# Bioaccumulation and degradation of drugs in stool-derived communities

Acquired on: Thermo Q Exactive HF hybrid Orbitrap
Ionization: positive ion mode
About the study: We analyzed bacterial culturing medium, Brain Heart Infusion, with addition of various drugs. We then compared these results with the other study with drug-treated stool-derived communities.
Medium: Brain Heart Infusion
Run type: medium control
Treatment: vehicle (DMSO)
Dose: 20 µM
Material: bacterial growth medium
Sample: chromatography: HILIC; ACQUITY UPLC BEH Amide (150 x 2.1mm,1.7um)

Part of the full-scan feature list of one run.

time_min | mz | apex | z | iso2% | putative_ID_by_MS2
2.37 | 86.0969 | 2.6e8 | 1 | - |
2.37 | 212.1030 | 6.9e6 | - | - | C9H14N3O3+
2.37 | 302.2075 | 6.6e6 | 1 | - |
2.37 | 340.1635 | 6.0e6 | 1 | - | C14H27KN3O4+
2.37 | 195.0878 | 1.8e7 | - | - | C8H11N4O2+
2.37 | 207.1420 | 7.0e6 | 1 | - |
2.38 | 132.1053 | 1.6e7 | - | - |
2.38 | 148.0969 | 1.5e7 | - | - | C6H14NO3+
2.38 | 322.0549 | 1.4e7 | - | - | C10H13KN5O5+
2.38 | 69.0704 | 1.2e7 | - | - |
2.38 | 132.1087 | 8.9e6 | - | - |
2.38 | 156.0422 | 4.0e7 | 1 | 7 |
2.38 | 284.0991 | 1.5e7 | - | - | C10H14N5O5+
2.38 | 343.2342 | 6.1e6 | - | - |
2.38 | 152.0568 | 6.1e6 | - | - |
2.39 | 273.1212 | 3.3e7 | 1 | 7 |
2.40 | 118.0864 | 5.2e9 | 1 | - |
2.40 | 235.1653 | 3.8e8 | 1 | 1 |
2.40 | 352.2443 | 1.1e7 | - | - |
2.40 | 176.1394 | 8.9e6 | - | - |
2.40 | 117.7279 | 6.3e6 | - | - |
2.41 | 345.2245 | 2.3e7 | - | - |
2.42 | 119.0899 | 1.8e8 | - | - |
2.42 | 115.0868 | 7.1e7 | 1 | - | C5H11N2O+
2.42 | 228.1456 | 2.3e7 | 1 | - |
2.42 | 693.4297 | 5.8e6 | 1 | - |
2.42 | 576.3507 | 5.2e7 | 1 | 6 | C28H46N7O6+
2.42 | 288.1918 | 3.8e7 | 1 | - |
2.42 | 217.1548 | 3.1e7 | 1 | - |
2.43 | 730.3595 | 2.9e7 | 1 | 10 | C35H52N7O8S+
2.43 | 562.2906 | 1.2e7 | 1 | - | C24H44N5O8S+
2.43 | 635.3402 | 5.0e6 | 1 | - |
2.44 | 838.4460 | 1.6e7 | 1 | 14 |
2.44 | 239.1139 | 8.7e6 | 1 | - | C10H15N4O3+
2.44 | 385.2447 | 6.4e6 | - | - | C18H33N4O5+
2.44 | 150.0584 | 4.8e8 | 1 | 5 | Methionine, C5H11NO2S [M+H]+
2.44 | 133.0319 | 8.4e7 | 1 | 4 | C5H9O2S+
2.44 | 104.0532 | 2.3e7 | 1 | 5 | C4H10NS+
2.44 | 158.1087 | 1.2e7 | - | - |
2.44 | 279.1341 | 5.2e6 | 1 | - | tyrosyl-proline, C14H18N2O4 [M+H]+
2.44 | 213.1235 | 5.0e6 | 1 | - | C10H17N2O3+
2.45 | 237.1234 | 1.4e7 | 1 | - | C12H17N2O3+
2.45 | 267.1340 | 5.9e6 | 1 | - | H-Thr-Phe-OH, C13H18N2O4 [M+H]+
2.46 | 138.0551 | 3.5e7 | 1 | - | C7H8NO2+
2.46 | 758.4087 | 1.8e7 | 1 | 11 | C37H56N7O10+
2.46 | 332.2182 | 7.8e6 | 1 | - |
2.46 | 690.3591 | 7.2e6 | 1 | 17 |
2.47 | 652.4033 | 1.1e8 | 1 | 7 |
2.47 | 146.0925 | 4.2e7 | 1 | - |
2.47 | 144.1020 | 3.8e7 | 1 | - | C7H14NO2+
2.47 | 247.1113 | 9.8e6 | 1 | - |
2.47 | 281.1497 | 5.7e6 | 1 | - |
2.48 | 674.3852 | 3.1e7 | 1 | 7 |
2.48 | 203.1392 | 2.4e7 | 1 | - |
2.48 | 223.1078 | 6.6e6 | 1 | - |
2.49 | 215.1392 | 3.3e7 | 1 | - | C10H19N2O3+
2.49 | 200.1395 | 2.5e7 | 1 | - | C9H18N3O2+
2.50 | 64.0163 | 1.2e7 | - | - |
2.50 | 72.0813 | 8.0e6 | - | - |
2.50 | 140.0683 | 7.1e6 | - | - |
2.51 | 162.0502 | 8.0e7 | 1 | - |
2.51 | 214.1300 | 2.9e7 | 1 | 1 | C8H16N5O2+
2.52 | 226.9516 | 1.1e8 | 1 | 1 |
2.52 | 158.9642 | 2.9e7 | 1 | 1 |
2.52 | 298.0252 | 2.2e7 | 1 | 2 |
2.52 | 362.9266 | 1.5e7 | 1 | - |
2.52 | 64.0163 | 1.3e7 | 1 | - |
2.52 | 294.9392 | 1.3e7 | 1 | - |
2.52 | 230.0378 | 1.1e7 | 1 | - |
2.52 | 430.9141 | 9.0e6 | 1 | 2 |
2.52 | 182.0813 | 8.4e6 | 1 | - | C9H12NO3+
2.52 | 226.0452 | 7.6e6 | 1 | - |
2.52 | 366.0127 | 5.9e6 | 1 | - |
2.53 | 118.0865 | 2.4e8 | 1 | - |
2.53 | 90.9771 | 5.3e7 | 1 | 1 |
2.53 | 72.0813 | 4.9e7 | 1 | - |
2.54 | 116.0708 | 1.9e8 | - | - |
2.54 | 158.0925 | 1.1e7 | 1 | - | C6H12N3O2+
2.54 | 242.0013 | 6.5e6 | 1 | - |
2.54 | 258.1563 | 5.8e6 | 1 | - | C10H20N5O3+
2.54 | 309.9888 | 5.5e6 | 1 | - |
2.54 | 233.0874 | 5.4e6 | 1 | - |
2.55 | 160.0346 | 2.2e7 | 1 | - |
2.56 | 104.0709 | 1.9e8 | 1 | - | C4H10NO2+
2.56 | 162.1126 | 9.5e7 | 1 | 1 | C7H16NO3+
2.56 | 189.1235 | 4.0e7 | 1 | - |
2.56 | 87.0445 | 3.6e7 | 1 | - |
2.56 | 86.0605 | 3.3e7 | 1 | - |
2.56 | 174.0139 | 2.1e7 | 1 | - |
2.56 | 130.0864 | 1.9e7 | 1 | - |
2.56 | 233.1497 | 9.9e6 | 1 | - |
2.56 | 211.1054 | 9.4e6 | 1 | - |
2.56 | 105.0743 | 8.5e6 | 1 | - |
2.56 | 165.1314 | 8.1e6 | 1 | - |
2.56 | 477.1961 | 6.0e6 | 1 | - | C20H30N4NaO8+
2.56 | 116.0708 | 4.0e8 | 1 | - |
2.56 | 117.0742 | 2.2e7 | 1 | - |
2.56 | 70.0657 | 1.4e7 | 1 | - |
2.56 | 455.2138 | 1.4e7 | 1 | 3 | C20H31N4O8+
2.57 | 203.0528 | 1.5e7 | - | - |
2.57 | 508.2520 | 9.0e6 | 1 | 6 | C22H34N7O7+
2.57 | 604.2977 | 5.8e6 | 1 | 7 |
2.58 | 241.1160 | 1.4e7 | 1 | - |
2.58 | 72.0813 | 1.1e7 | - | - |
2.58 | 308.1582 | 1.0e7 | 1 | - | C13H23N3NaO4+
2.58 | 409.2060 | 8.4e6 | 1 | - | C17H30N4NaO6+
2.58 | 286.1763 | 7.8e6 | 1 | - |
2.59 | 464.2484 | 1.0e7 | 1 | - | C20H35N5NaO6+
2.59 | 294.1548 | 1.0e7 | 1 | - |
2.59 | 266.1249 | 8.5e6 | 1 | 64 | C11H16N5O3+
2.59 | 387.2239 | 7.1e6 | 1 | - | C17H31N4O6+
2.60 | 186.1238 | 2.3e7 | 1 | - | C8H16N3O2+
2.60 | 441.2347 | 1.6e7 | 1 | - | C20H33N4O7+
2.60 | 442.2663 | 1.5e7 | 1 | 3 | C20H36N5O6+
2.60 | 259.0927 | 1.3e7 | 1 | - |
2.60 | 684.3932 | 8.6e6 | 1 | 11 |
2.60 | 143.0816 | 7.1e6 | 1 | - |
2.60 | 668.3619 | 6.9e6 | 1 | 10 |
2.60 | 585.3246 | 6.1e6 | 1 | - |
2.60 | 320.1817 | 5.7e6 | - | - |
2.60 | 144.1020 | 5.0e6 | - | - |
2.60 | 134.0813 | 5.0e6 | - | - |
2.60 | 344.1819 | 2.4e7 | 1 | 2 |
2.60 | 706.3234 | 9.9e6 | 1 | 10 | C32H48N7O9S+
2.60 | 294.1449 | 5.5e6 | 1 | - |
2.61 | 642.3460 | 7.4e6 | 1 | 8 | C28H48N7O10+
2.61 | 449.2067 | 6.7e6 | 1 | - |
2.61 | 437.2148 | 6.2e6 | 1 | - | C19H29N6O6+
2.62 | 187.1078 | 1.0e8 | 1 | - |
2.62 | 175.1078 | 8.7e7 | 1 | - | Gly-Val, C7H14N2O3 [M+H]+
2.62 | 245.0769 | 5.3e6 | 1 | - |
2.62 | 261.1447 | 8.6e7 | 1 | 1 | C11H21N2O5+
2.62 | 230.1501 | 1.5e7 | 1 | - | C10H20N3O3+
2.63 | 752.9227 | 8.2e6 | 2 | - |
2.64 | 219.1341 | 4.7e7 | 1 | 1 | C9H19N2O4+
2.64 | 290.1711 | 5.1e6 | 1 | - |
2.64 | 258.1086 | 1.5e7 | 1 | - |
2.64 | 244.1405 | 1.1e7 | 1 | - | C9H18N5O3+
2.64 | 332.1819 | 9.8e6 | 1 | - |
2.65 | 260.1607 | 5.9e7 | 1 | 1 |
2.65 | 428.2507 | 4.1e7 | 1 | 3 | C19H34N5O6+
2.65 | 674.3513 | 3.9e7 | 1 | 9 |
2.65 | 189.1234 | 2.5e7 | 1 | - |
2.65 | 450.2325 | 9.2e6 | 1 | 3 | C19H33N5NaO6+
2.65 | 696.3331 | 8.4e6 | 1 | 8 |
2.65 | 357.2134 | 6.2e6 | 1 | - |
2.66 | 176.0918 | 1.7e8 | 1 | 1 | C7H13NO4 [M+H]+
2.66 | 205.1184 | 2.0e7 | 1 | - |
2.66 | 217.1296 | 1.4e7 | 1 | - |
2.66 | 414.2348 | 1.1e7 | 1 | - | C18H32N5O6+
2.66 | 440.2505 | 4.9e6 | 1 | - |
2.66 | 132.0769 | 1.8e8 | 1 | - |
2.66 | 146.0812 | 1.4e7 | 1 | - |
2.66 | 426.7528 | 6.6e6 | 2 | - |
2.66 | 267.1089 | 5.7e6 | 1 | - |
2.67 | 90.0553 | 4.2e8 | 1 | - |
2.67 | 628.3126 | 1.8e7 | 1 | - | C27H46N7O8S+
2.67 | 91.0587 | 1.4e7 | 1 | - |
2.67 | 232.1293 | 1.1e7 | 1 | - |
2.67 | 285.1670 | 1.0e7 | 1 | - | C11H21N6O3+
2.67 | 229.1184 | 8.3e6 | 1 | - | C10H17N2O4+
2.67 | 93.0742 | 7.7e6 | - | - |
2.68 | 344.1819 | 4.8e7 | 1 | 2 | C15H26N3O6+
2.68 | 286.1511 | 1.1e7 | 1 | - |
2.68 | 280.1392 | 7.8e6 | 1 | - | C11H22NO7+
2.68 | 575.2826 | 5.7e6 | 1 | 6 |
2.68 | 200.1759 | 1.6e7 | 1 | - | C10H22N3O+
2.68 | 303.1664 | 1.3e7 | 1 | - |
2.68 | 746.3545 | 1.0e7 | 1 | 14 |
2.68 | 299.1351 | 7.7e6 | 1 | 7 | C12H19N4O5+
2.68 | 244.1294 | 5.0e6 | 1 | - |
2.68 | 306.1660 | 4.9e6 | 1 | - |
2.69 | 246.1450 | 5.3e7 | 1 | 1 |
2.69 | 86.0969 | 7.0e6 | - | - |
2.69 | 318.1662 | 6.9e6 | - | - | C13H24N3O6+
2.69 | 271.1515 | 5.8e6 | 1 | - |
2.69 | 317.1821 | 5.1e6 | 1 | - |
2.70 | 269.1610 | 8.1e7 | 1 | 1 |
2.70 | 129.0660 | 6.6e7 | 1 | - | C5H9N2O2+
2.70 | 217.1185 | 5.0e7 | 1 | - |
2.70 | 216.1344 | 2.1e7 | 1 | - | C9H18N3O3+
2.70 | 486.2562 | 6.3e6 | 1 | - | C21H36N5O8+
2.71 | 120.0657 | 3.3e8 | 1 | 1 | C4H10NO3+
2.71 | 102.0553 | 4.7e7 | 1 | - |
2.71 | 247.1291 | 3.8e7 | 1 | - |
2.71 | 173.0922 | 2.7e7 | 1 | - |
2.71 | 74.0606 | 2.4e7 | 1 | - |
2.71 | 630.3250 | 1.4e7 | 1 | 8 | C30H44N7O8+
2.71 | 258.1451 | 1.4e7 | 1 | - | C11H20N3O4+
2.71 | 203.1140 | 8.4e6 | 1 | - | C7H15N4O3+
2.71 | 306.0488 | 6.0e6 | - | - |
2.72 | 444.2456 | 3.3e7 | 1 | 3 | C19H34N5O7+
2.72 | 161.0922 | 4.4e7 | 1 | - |
2.72 | 205.1184 | 2.2e7 | 1 | - |
2.72 | 615.2811 | 1.5e7 | 1 | 8 | C26H43N6O9S+
2.72 | 233.1133 | 9.8e6 | 1 | - |
2.72 | 112.0872 | 8.8e6 | 1 | - |
2.72 | 346.0549 | 8.5e6 | 1 | - |
2.72 | 257.1609 | 5.7e6 | 1 | - |
2.72 | 244.0938 | 5.0e6 | - | - |
2.73 | 491.2174 | 6.3e6 | 1 | 6 | C20H35N4O8S+
2.73 | 265.1219 | 5.5e6 | - | - |
2.74 | 243.1453 | 1.3e7 | 1 | 6 | C10H19N4O3+
2.74 | 175.1078 | 1.1e7 | - | - | C7H15N2O3+
2.74 | 366.2138 | 2.1e8 | 1 | 2 |
2.74 | 76.0398 | 2.8e7 | 1 | - |
2.74 | 545.2934 | 6.4e6 | 1 | 6 | C23H41N6O9+
2.75 | 582.3251 | 3.3e7 | 1 | 6 | C26H44N7O8+
2.75 | 262.1400 | 1.9e7 | 1 | - | C10H20N3O5+
2.75 | 266.1864 | 5.1e6 | 1 | - |
2.76 | 230.1137 | 1.9e8 | 1 | 1 | C9H16N3O4+
2.76 | 245.1134 | 2.4e7 | 1 | - |
2.76 | 560.2932 | 8.9e6 | 1 | 5 | C24H42N5O10+
2.76 | 657.2731 | 6.6e6 | 1 | 9 |
2.76 | 191.1028 | 1.2e7 | 1 | - |
2.76 | 748.3705 | 9.6e6 | 1 | 14 |
2.76 | 508.2884 | 7.3e6 | 1 | 6 | C23H38N7O6+
2.76 | 374.6889 | 5.1e6 | 2 | - |
2.77 | 156.1497 | 1.6e7 | 1 | - | C8H18N3+
2.77 | 286.1512 | 1.5e7 | 1 | - | C11H20N5O4+
2.77 | 272.1356 | 5.4e6 | - | - | C10H18N5O4+
2.78 | 166.0534 | 1.1e8 | 1 | 4 | Methionine sulfoxide, C5H11NO3S [M+H]+
2.78 | 267.1090 | 2.5e7 | 1 | - |
2.78 | 132.1021 | 2.1e7 | - | - |
2.78 | 347.1928 | 2.0e7 | 1 | - |
2.78 | 218.1249 | 5.8e6 | 1 | - |
2.78 | 348.0707 | 8.0e6 | 1 | - | 3'-AMP, C10H14N5O7P [M+H]+
2.78 | 387.2717 | 7.6e6 | 1 | - |
2.78 | 232.1293 | 5.6e6 | - | - |
2.79 | 515.2135 | 2.0e7 | 1 | - | C16H41N2O12P2+
2.79 | 104.1073 | 1.4e7 | 1 | - | C5H14NO+
2.79 | 322.1875 | 9.5e6 | 1 | 5 |
2.79 | 203.1028 | 9.1e6 | 1 | - |
2.79 | 280.0924 | 7.0e6 | - | - |
2.80 | 258.1102 | 1.4e9 | 1 | 1 |
2.80 | 147.0765 | 2.2e7 | 1 | - |
2.80 | 501.2328 | 9.4e6 | - | - |
2.80 | 88.0397 | 6.8e6 | - | - |
2.80 | 106.0502 | 1.1e8 | 1 | 1 | C3H7NO3 [M+H]+
2.80 | 255.1453 | 2.2e7 | 1 | - | C11H19N4O3+
2.80 | 64.5268 | 1.5e7 | - | - |
2.80 | 355.1978 | 1.1e7 | 1 | - |
2.80 | 60.0450 | 9.0e6 | - | - |
2.80 | 501.2668 | 8.7e6 | 1 | - |
2.80 | 517.3002 | 7.2e6 | 1 | - |
2.80 | 515.2471 | 6.7e6 | 1 | - |
2.80 | 86.0969 | 5.9e6 | - | - |
2.81 | 244.1294 | 1.0e8 | 1 | 1 |
2.81 | 260.1970 | 7.8e7 | 1 | 1 | C12H26N3O3+
2.81 | 568.8378 | 2.9e7 | 2 | - |
2.81 | 269.1610 | 2.8e7 | 1 | - |
2.81 | 294.1814 | 2.2e7 | 1 | - |
2.81 | 130.0499 | 1.9e7 | - | - |
2.81 | 182.0925 | 1.1e7 | 1 | - | C8H12N3O2+
2.81 | 191.1027 | 1.0e7 | - | - |
2.81 | 190.1187 | 6.0e6 | - | - |
2.81 | 231.1452 | 5.7e6 | - | - |
2.81 | 288.2032 | 6.3e7 | 1 | - |
2.81 | 266.1237 | 5.7e6 | 1 | - | C10H20NO7+
2.82 | 133.0609 | 1.5e8 | 1 | - |
2.82 | 87.0557 | 8.0e6 | - | - |
2.82 | 116.0345 | 5.1e6 | - | - |
2.83 | 148.0605 | 4.5e8 | 1 | 1 | C5H10NO4+
2.83 | 130.0500 | 6.9e7 | 1 | - |
2.83 | 229.1297 | 4.2e7 | 1 | - | C9H17N4O3+
2.83 | 84.0448 | 3.2e7 | 1 | - |
2.83 | 260.1243 | 3.0e7 | 1 | - | C10H18N3O5+
2.83 | 102.0553 | 1.6e7 | 1 | - |
2.83 | 90.0554 | 5.3e6 | - | - |
2.83 | 176.1031 | 1.3e7 | 1 | - | Citrulline, C6H13N3O3 [M+H]+
2.83 | 221.1133 | 8.3e6 | - | - |
2.83 | 359.2403 | 4.9e6 | 1 | - |
2.84 | 230.1137 | 3.4e7 | - | - |
2.84 | 216.0633 | 3.1e7 | 1 | - |
2.84 | 219.0977 | 1.4e7 | 1 | - |
2.85 | 397.2196 | 5.3e7 | 1 | 2 | C17H29N6O5+
2.85 | 345.2247 | 1.2e7 | 1 | - |
2.85 | 395.1676 | 6.6e6 | 1 | - | C16H23N6O6+
2.85 | 525.3400 | 6.7e7 | 1 | 5 | C25H45N6O6+
2.85 | 203.1504 | 2.4e7 | 1 | - |
2.85 | 361.1719 | 2.0e7 | 1 | - |
2.85 | 345.2497 | 6.9e6 | 1 | - |
2.85 | 331.2341 | 5.8e6 | - | - |
2.85 | 552.2303 | 5.2e6 | 1 | - |
2.86 | 263.1735 | 1.5e7 | 2 | - |
2.86 | 177.0871 | 1.4e7 | 1 | - |
2.86 | 317.2185 | 1.1e7 | 1 | - | C14H29N4O4+
2.86 | 237.0904 | 6.8e6 | - | - | C8H17N2O4S+
2.86 | 361.2447 | 5.5e6 | 1 | - |
2.86 | 334.1609 | 5.1e6 | 1 | - |
2.86 | 184.0734 | 3.2e7 | 1 | - | Phosphocholine, C5H15NO4P [M]+
2.86 | 360.1503 | 1.9e7 | 1 | - |
2.86 | 168.0768 | 6.8e6 | 1 | - |
2.86 | 417.2458 | 5.9e6 | 1 | 5 |
2.87 | 249.1083 | 7.3e6 | 1 | - |
2.87 | 375.2064 | 7.1e6 | 1 | - | C16H31N4O4S+
2.87 | 306.1595 | 6.1e6 | 1 | - |
2.88 | 218.1137 | 1.9e7 | 1 | - |
2.88 | 526.2625 | 7.5e6 | 1 | - |
2.88 | 517.2809 | 6.9e6 | 1 | - |
2.88 | 356.1930 | 5.2e6 | 1 | - |
2.88 | 278.1535 | 5.0e6 | 1 | - |
2.88 | 446.2436 | 1.2e8 | 1 | 4 | C19H36N5O5S+
2.88 | 274.1876 | 5.5e7 | 1 | 1 | C11H24N5O3+
2.88 | 389.2397 | 2.3e7 | 1 | - |
2.89 | 246.1815 | 5.4e7 | 1 | 1 | C11H24N3O3+
2.89 | 223.6254 | 1.2e7 | 2 | - |
2.89 | 255.1454 | 7.0e6 | 1 | - |
2.89 | 347.2293 | 6.7e6 | 1 | - |
2.89 | 331.1616 | 5.6e6 | 1 | - |
2.90 | 319.1615 | 1.3e7 | 1 | - |
2.90 | 175.1443 | 1.3e7 | 1 | - | N6,N6-Dimethyllysine, C8H18N2O2 [M+H]+
2.90 | 207.0978 | 1.1e7 | 1 | - |
2.90 | 690.3424 | 9.1e6 | 3 | - |
2.90 | 248.1244 | 7.7e6 | 1 | - |
2.90 | 134.0450 | 9.5e7 | 1 | 1 | C4H7NO4 [M+H]+
2.90 | 189.1599 | 2.2e7 | 1 | - | Nepsilon,nepsilon,nepsilon-trimethyllysine, C9H20N2O2 [M+H]+
2.90 | 88.0398 | 9.7e6 | - | - |
2.90 | 116.0345 | 5.1e6 | - | - |
2.91 | 485.3089 | 1.6e7 | 1 | 3 | C22H41N6O6+
2.91 | 266.1614 | 1.1e7 | 1 | - | C12H20N5O2+
2.91 | 243.1580 | 6.6e6 | 2 | - |
2.91 | 277.1034 | 6.6e6 | 1 | - | C10H17N2O7+
2.91 | 259.1292 | 6.3e6 | 1 | - |
2.92 | 310.1135 | 6.4e6 | 1 | - |
2.92 | 268.1030 | 5.3e6 | 1 | - | C9H18NO8+
2.92 | 235.0927 | 5.0e6 | 1 | - |
2.92 | 320.1455 | 3.1e7 | 1 | - | C12H22N3O7+
2.93 | 156.0768 | 2.9e8 | 1 | - |
2.93 | 227.1140 | 1.6e7 | 1 | - | C9H15N4O3+
2.94 | 110.0716 | 3.0e7 | 1 | - | C5H8N3+
2.94 | 386.2401 | 2.4e7 | 1 | - | C17H32N5O5+
2.94 | 471.2932 | 2.3e7 | 1 | 4 | C21H39N6O6+
2.94 | 244.1658 | 1.1e7 | 1 | - | C11H22N3O3+
2.94 | 333.2135 | 5.2e6 | 1 | - | C14H29N4O5+
2.95 | 175.1190 | 1.0e9 | 1 | - |
2.95 | 176.1162 | 1.4e7 | 1 | - |
2.95 | 349.2309 | 1.1e7 | - | - | C12H29N8O4+
2.95 | 182.1631 | 7.4e6 | 1 | - |
2.96 | 147.1129 | 9.4e8 | 1 | - |
2.96 | 130.0864 | 2.5e8 | 1 | - | C6H12NO2+
2.96 | 84.0812 | 6.2e7 | 1 | - |
2.96 | 131.0898 | 1.5e7 | 1 | - |
2.96 | 155.1631 | 1.4e7 | - | - |
2.96 | 129.1025 | 1.3e7 | 1 | - |
2.96 | 148.1104 | 6.9e6 | - | - |
2.98 | 246.1563 | 4.2e7 | 1 | - | C9H20N5O3+
2.98 | 133.0973 | 2.8e7 | 1 | - |
2.98 | 116.0709 | 2.1e7 | 1 | - | C5H10NO2+
2.98 | 641.8223 | 1.2e7 | 2 | - |
2.98 | 115.0869 | 5.9e6 | - | - | C5H11N2O+
2.98 | 218.1501 | 5.8e7 | 1 | - | C9H20N3O3+
2.98 | 462.2386 | 2.5e7 | 1 | 3 | C19H36N5O6S+
2.99 | 576.3022 | 2.6e7 | 2 | - |
2.99 | 247.1404 | 6.7e6 | 1 | 9 | C9H19N4O4+
3.00 | 276.1670 | 1.5e7 | 1 | - |
3.00 | 284.1356 | 1.0e7 | 1 | - | C11H18N5O4+
3.00 | 248.1608 | 3.5e7 | 1 | 1 | C10H22N3O4+
3.00 | 243.1090 | 1.1e7 | 1 | - | C9H15N4O4+
3.01 | 232.1407 | 1.4e7 | 1 | - |
3.01 | 304.1619 | 9.3e6 | 1 | 5 |
3.01 | 507.2664 | 6.1e6 | 2 | - |
3.02 | 204.1345 | 1.8e7 | 1 | - |
3.02 | 337.1722 | 1.0e7 | 1 | 4 | C12H25N4O7+
3.02 | 276.1558 | 1.0e7 | 1 | - |
3.02 | 327.6825 | 5.2e6 | 2 | - |
3.02 | 303.1779 | 1.5e7 | 1 | 25 | C11H23N6O4+
3.02 | 262.1513 | 9.0e6 | 1 | - |
3.02 | 275.1717 | 8.9e6 | 1 | - |
3.02 | 333.1774 | 6.9e6 | 1 | - | C13H25N4O6+
3.02 | 277.1398 | 6.9e6 | 1 | - |
3.03 | 234.1451 | 1.7e7 | 1 | - |
3.04 | 261.1561 | 1.1e7 | 1 | 8 |
3.04 | 223.0750 | 9.2e6 | 1 | 4 | C7H15N2O4S+
3.04 | 259.1712 | 6.7e6 | 2 | - |
3.04 | 262.1401 | 5.9e6 | 1 | - |
3.05 | 309.1660 | 1.6e7 | 1 | 2 | C12H25N2O7+
3.07 | 316.1878 | 7.3e6 | 2 | - |
3.10 | 284.1721 | 5.2e6 | 1 | - |
3.14 | 79.0217 | 5.2e6 | - | - |
3.15 | 118.0865 | 1.0e7 | - | - |
3.15 | 146.1653 | 5.4e6 | - | - | spermidine, C7H19N3 [M+H]+
3.19 | 146.1653 | 6.3e6 | 1 | - | spermidine, C7H19N3 [M+H]+
3.19 | 79.0217 | 6.0e6 | - | - |
3.19 | 132.1021 | 2.0e7 | - | - |
3.19 | 118.0865 | 1.2e7 | - | - |
3.19 | 86.0969 | 5.7e6 | - | - |
3.24 | 118.0865 | 1.2e7 | - | - |
3.26 | 79.0217 | 8.0e6 | - | - |
3.31 | 118.0865 | 1.1e7 | - | - |
3.37 | 79.0217 | 8.8e6 | - | - |
3.37 | 132.1021 | 2.0e7 | 1 | - |
3.37 | 118.0865 | 1.1e7 | - | - |
3.38 | 86.0969 | 6.1e6 | - | - |
3.49 | 79.0217 | 7.3e6 | - | - |
3.49 | 86.0969 | 6.1e6 | - | - |
3.54 | 79.0217 | 6.4e6 | - | - |
3.58 | 118.0865 | 1.0e7 | - | - |
3.64 | 118.0865 | 9.5e6 | - | - |
3.76 | 118.0865 | 8.3e6 | - | - |
